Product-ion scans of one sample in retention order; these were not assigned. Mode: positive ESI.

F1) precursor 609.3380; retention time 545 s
strong (>30%): 609.3370
medium (5-30%): 200.9468 216.9269 226.9419 255.2267 283.2610 284.2598 485.3495 607.3395
weak (<5%): 132.9885 142.1203 158.9584 208.8895 211.1338 218.9244 225.1137 243.0966 251.1103 283.2000 292.2706 317.2079 336.9314 344.9614 371.1745 393.2886 606.5361 607.2767 607.4807

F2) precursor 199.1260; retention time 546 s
strong (>30%): 181.1157
medium (5-30%): 123.0415 137.0213 169.0776 170.0695 181.0670 182.1097
weak (<5%): 121.0519

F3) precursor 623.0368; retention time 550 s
strong (>30%): 216.9250 540.0012 623.0347
medium (5-30%): 135.0047 158.9637 212.9176 226.9416 269.9354 269.9958 274.9305 287.9509 291.9247 310.9865 311.9477 331.9605 351.9576 353.9525 393.9679 413.9763 455.9872 457.9819 475.9916 477.9603 477.9944 478.9911 540.9935 558.0155 620.5107

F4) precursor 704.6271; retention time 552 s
strong (>30%): 226.9521 704.6343
medium (5-30%): 147.1152 158.9673 184.0756 196.8636 200.9378 216.9172 218.9207 226.9091 268.3011 333.2077 436.3518 438.3632 674.6230 675.6075 676.6163 676.6572 677.6555 701.5665 702.5643 702.6153
weak (<5%): 145.0991 215.1627 217.1965 362.9211 395.3735 634.4547

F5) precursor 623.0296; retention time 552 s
strong (>30%): 393.9706 475.9856 477.9897 540.0077 558.0170 623.0311
medium (5-30%): 125.9960 158.9610 186.9569 200.9487 206.8972 216.9222 218.9213 226.9527 287.9489 297.2799 331.9588 332.9461 351.9576 353.9515 413.9813 415.9731 416.9687 433.9893 455.9969 540.9957 621.3728 621.4135

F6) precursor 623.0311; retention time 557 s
strong (>30%): 393.9708 455.9871 540.0032 558.0167 623.0247
medium (5-30%): 158.9637 216.9255 226.9477 248.9784 269.9304 270.9759 274.9271 288.9244 291.9362 292.9241 311.9353 331.9492 349.9666 391.9842 395.9306 413.9821 415.9689 475.9922 477.9947 478.9726 541.0078 621.3942 621.4572

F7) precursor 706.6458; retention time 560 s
strong (>30%): 704.6293 706.6501
medium (5-30%): 107.9800 174.9422 175.1604 201.1670 206.8881 216.9230 226.9503 232.9113 268.2971 269.3073 422.3747 423.3914 436.3538 438.3564 674.6177 676.6252 704.4937 704.5439
weak (<5%): 109.1009 173.1344 218.9056 228.9582 439.3665 675.6122 688.6237 703.5742

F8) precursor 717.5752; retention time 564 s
strong (>30%): 335.2162 717.5822
medium (5-30%): 216.9173 336.2281 714.6074 715.5658 715.6272
weak (<5%): 133.1056 161.1317 172.1343 176.0652 184.0776 190.8343 190.9186 200.9485 218.9104 226.9450 237.2245 243.2095 243.9447 279.1618 303.1766 319.9724 333.2046 337.2293 357.8154 650.4278 714.5240

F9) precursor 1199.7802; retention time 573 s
strong (>30%): 1199.7832
weak (<5%): 341.0375 503.2712 1197.7723

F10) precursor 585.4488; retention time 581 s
strong (>30%): 585.4535
medium (5-30%): 135.0021 529.3788
weak (<5%): 107.9691 120.9874 175.0721 190.9218 200.9363 218.9174 260.9514 522.5131 527.3722 528.4137 529.2545 530.3746 530.4023 558.0209 582.5299

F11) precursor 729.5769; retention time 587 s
strong (>30%): 335.2166 729.5739
medium (5-30%): 206.8960 216.9224 226.9506 333.2072 335.1545 336.1932 336.2184 337.2215 685.4419 686.4263 727.5323 727.5773
weak (<5%): 135.0035 145.1004 158.9577 191.1563 228.9799 263.9201 319.2231 326.3541 553.4283 685.3870 687.4674 726.5698 726.6138

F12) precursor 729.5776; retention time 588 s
strong (>30%): 335.2170 729.5818
medium (5-30%): 176.0722 216.9210 218.9227 226.9470 333.1931 336.2083 685.4487 686.4417 727.5464 727.5985
weak (<5%): 105.0651 200.9484 232.9745 245.2141 258.9326 270.9630 318.2169 326.9866 335.1048 337.2114 441.2385 478.8848 559.5174 686.3550 687.4449 725.6370

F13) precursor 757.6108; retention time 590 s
strong (>30%): 335.2173
medium (5-30%): 184.0468 184.0750 216.9225 226.9498 331.2219 336.2134 352.8962
weak (<5%): 135.1131 158.9654 165.0259 195.0933 218.9123 225.1094 235.1401 294.9300 317.2107 335.0996 335.1280 337.2131 337.2351 363.2079 366.2215 368.0486 375.2098 559.4332 754.5793 755.5759

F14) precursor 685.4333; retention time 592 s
strong (>30%): 685.4334

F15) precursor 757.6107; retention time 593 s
strong (>30%): 335.2198 686.4382 687.4359 757.6085
medium (5-30%): 184.0696 195.1065 216.9216 226.9499 335.1316 336.2197 337.2148 365.2232 365.2555 420.8842 439.1887 495.2738 551.3235 552.3342 553.4491 607.3861 608.3823 663.4523 685.4272 688.4285 691.5381 755.4355 755.5925 755.6226

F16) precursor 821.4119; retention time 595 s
strong (>30%): 685.4354 686.4365
medium (5-30%): 157.0812 226.9501 687.4359
weak (<5%): 137.0762 156.1368 158.0970 158.1183 158.1543 158.1937 159.0626 160.1405 211.0990 216.9201 263.1772 270.9869 276.9568 337.2070 352.8923 414.1256 559.4930 656.5326 685.1891 686.2661 688.4490 757.6161

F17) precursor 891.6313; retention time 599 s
strong (>30%): 823.6403 824.6493
medium (5-30%): 216.9201 226.9446 758.6364 823.5181 824.5095 825.6583 826.6167 826.6555
weak (<5%): 158.9646 164.9191 218.9179 226.9155 229.1346 230.1417 231.0936 242.9288 276.8808 335.2012 441.2738 740.6579 823.4278 825.3509 829.7256 846.6332 888.6907 888.7315

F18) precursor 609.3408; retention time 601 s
strong (>30%): 609.3363
medium (5-30%): 162.0107 200.9474 256.8952 270.0106 283.2660 324.2863 343.3115 368.2914 540.4394 606.4965 607.3242 607.5033
weak (<5%): 101.0680

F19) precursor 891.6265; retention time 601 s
strong (>30%): 823.6368 824.6492
medium (5-30%): 226.9481 301.2139 823.4230 824.5527 825.5546 825.6388 826.6315
weak (<5%): 158.9637 175.0244 229.1484 232.2098 347.0074 488.8669 685.4105 757.5936 845.5728 845.6379 889.7048

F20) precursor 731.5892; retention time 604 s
strong (>30%): 335.2170 731.5865
medium (5-30%): 97.0815 105.0717 114.0678 185.1081 200.9514 216.9251 217.0756 226.9493 240.2279 333.1932 335.1351 336.2090 337.2428 346.9031 348.1522 375.3048 394.3148 400.9888 686.4311 687.2537 687.4268 728.5847 728.6376 729.5820

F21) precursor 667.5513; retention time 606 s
strong (>30%): 311.2914 667.5486
medium (5-30%): 233.0717 283.2650 295.1503 309.2762 311.2254 312.2728 312.3026 485.3637 665.4697
weak (<5%): 149.1384 303.1736 310.9982 665.5475

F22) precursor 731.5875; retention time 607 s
strong (>30%): 335.2204 731.5938
medium (5-30%): 132.9854 158.9712 210.0523 225.1053 226.9433 306.2027 333.1896 335.1159 336.1687 336.2246 337.1850 337.2227 349.2332 602.2479 686.4561 687.4414 729.3748 729.5823
weak (<5%): 147.1050 159.1117 200.9399 201.0118 385.3006 434.4027 665.4775 689.4219

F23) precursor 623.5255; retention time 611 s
strong (>30%): 623.5236
medium (5-30%): 158.9654 216.9144 226.9499 268.2250 283.2585 331.9389 393.9503 415.9676 455.9854 475.9946 477.9868 540.0067 540.9927 557.9741 558.0179 621.8093
weak (<5%): 147.9610 148.8729 266.2775 284.2651 297.2666 326.3044 351.9439 353.9642 373.9673 395.9738 621.4930

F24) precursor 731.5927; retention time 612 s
strong (>30%): 335.2154 731.5903
medium (5-30%): 336.2205 337.2334
weak (<5%): 119.0605 123.0381 137.1201 175.1304 177.1595 195.0880 216.9322 226.9457 227.9450 257.2242 270.9800 309.2326 333.1610 333.1946 336.1493 338.2238 349.2340 393.2791 397.3800 664.5735 687.4392 728.5626 728.6136 729.5602

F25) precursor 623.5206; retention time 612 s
strong (>30%): 158.9636 216.9251 226.9514 393.9505 455.9795 475.9926 477.9883 540.0065 621.4519 621.5178 621.9076
medium (5-30%): 125.9938 134.9995 212.9081 231.2104 267.9416 269.2442 289.9123 291.9286 331.9426 342.3110 351.9501 373.9629 413.9550 558.0232 621.3905 621.5692 621.8363

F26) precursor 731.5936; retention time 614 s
strong (>30%): 335.2161 731.5908
medium (5-30%): 336.2202 337.2283
weak (<5%): 147.1120 158.9624 161.1316 175.1466 221.1000 333.1891 338.2274 349.2073 591.4787 687.4306 729.5719

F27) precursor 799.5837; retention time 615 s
strong (>30%): 335.2148 731.5870 732.6006
medium (5-30%): 135.0009 184.0741 200.9551 274.1518 302.0067 325.2076 335.1600 336.2170 373.2329 384.3764 391.9836 396.2715 731.4058 731.4385 732.3517 732.4583 733.4808 733.5972 734.5903

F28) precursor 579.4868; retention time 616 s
strong (>30%): 177.1167 246.0954 297.1203 312.9650 370.1379 576.4995 577.4088

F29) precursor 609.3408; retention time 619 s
strong (>30%): 200.9545 609.3412
medium (5-30%): 226.9362 226.9547 255.2197 270.9750 283.2697 284.2617 606.4492 606.5143 607.5308
weak (<5%): 155.1411 203.0647 204.0551 227.0304 470.9992 606.4012

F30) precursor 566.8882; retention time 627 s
strong (>30%): 158.9642 226.9513
medium (5-30%): 134.9803 158.9354 170.0344 226.8915 282.2740 283.2527 300.2887 312.3194 328.3149 564.3229 564.4423 565.3414 565.3842

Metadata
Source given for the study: animalia
Instrument: maXis
Preparation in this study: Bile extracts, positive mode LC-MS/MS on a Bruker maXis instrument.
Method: positive mode LC-MS/MS, maXis
Material: bile
Dataset: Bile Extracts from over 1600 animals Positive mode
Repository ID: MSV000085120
